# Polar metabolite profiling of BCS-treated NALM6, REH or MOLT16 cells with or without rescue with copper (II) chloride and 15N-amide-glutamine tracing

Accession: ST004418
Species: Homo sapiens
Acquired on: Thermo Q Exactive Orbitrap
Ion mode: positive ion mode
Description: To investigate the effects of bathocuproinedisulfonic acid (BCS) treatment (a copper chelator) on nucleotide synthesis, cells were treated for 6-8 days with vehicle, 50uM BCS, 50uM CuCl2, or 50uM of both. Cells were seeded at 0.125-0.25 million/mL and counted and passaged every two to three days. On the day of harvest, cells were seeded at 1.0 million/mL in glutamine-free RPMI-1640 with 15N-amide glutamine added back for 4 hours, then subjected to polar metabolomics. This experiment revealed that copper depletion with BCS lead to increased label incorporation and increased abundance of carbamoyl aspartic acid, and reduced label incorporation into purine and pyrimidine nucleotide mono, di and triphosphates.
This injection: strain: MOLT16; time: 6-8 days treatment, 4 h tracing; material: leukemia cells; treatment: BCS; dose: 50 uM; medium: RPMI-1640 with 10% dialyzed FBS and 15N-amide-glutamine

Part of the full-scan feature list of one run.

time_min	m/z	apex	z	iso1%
3.63	279.058	1.2e5	-	-
3.63	199.145	1.1e5	-	-
3.63	877.913	1.1e5	-	-
3.63	206.067	1.0e5	-	-
3.63	838.622	1.0e5	-	-
3.63	142.123	7.6e4	-	-
3.66	186.076	5.0e5	-	-
3.66	174.076	4.5e5	-	-
3.66	467.909	3.9e5	-	-
3.66	124.082	3.3e5	-	-
3.66	199.027	3.0e5	-	-
3.66	199.984	2.6e5	-	-
3.66	459.993	2.4e5	-	-
3.66	164.056	2.3e5	-	-
3.66	152.101	2.3e5	-	-
3.66	114.103	2.3e5	-	-
3.66	180.125	2.2e5	-	-
3.66	127.106	2.2e5	-	-
3.66	369.002	2.0e5	-	-
3.66	262.091	1.8e5	-	-
3.66	214.071	1.8e5	-	-
3.66	169.145	1.8e5	-	-
3.66	150.076	1.4e5	-	-
3.66	248.114	1.2e5	-	-
3.66	476.004	1.2e5	-	-
3.66	310.110	1.1e5	-	-
3.66	337.102	1.0e5	-	-
3.68	179.129	1.6e5	-	-
3.68	116.071	1.1e5	-	-
3.70	846.899	7.9e5	1	29
3.70	99.079	5.2e5	-	-
3.70	124.092	3.1e5	-	-
3.70	523.956	1.7e5	-	-
3.70	133.076	1.3e5	-	-
3.70	98.048	1.2e5	-	-
3.70	194.118	1.0e5	-	-
3.73	171.124	1.3e5	-	-
3.73	219.057	1.3e5	-	-
3.73	496.340	1.2e5	-	-
3.73	202.072	1.1e5	-	-
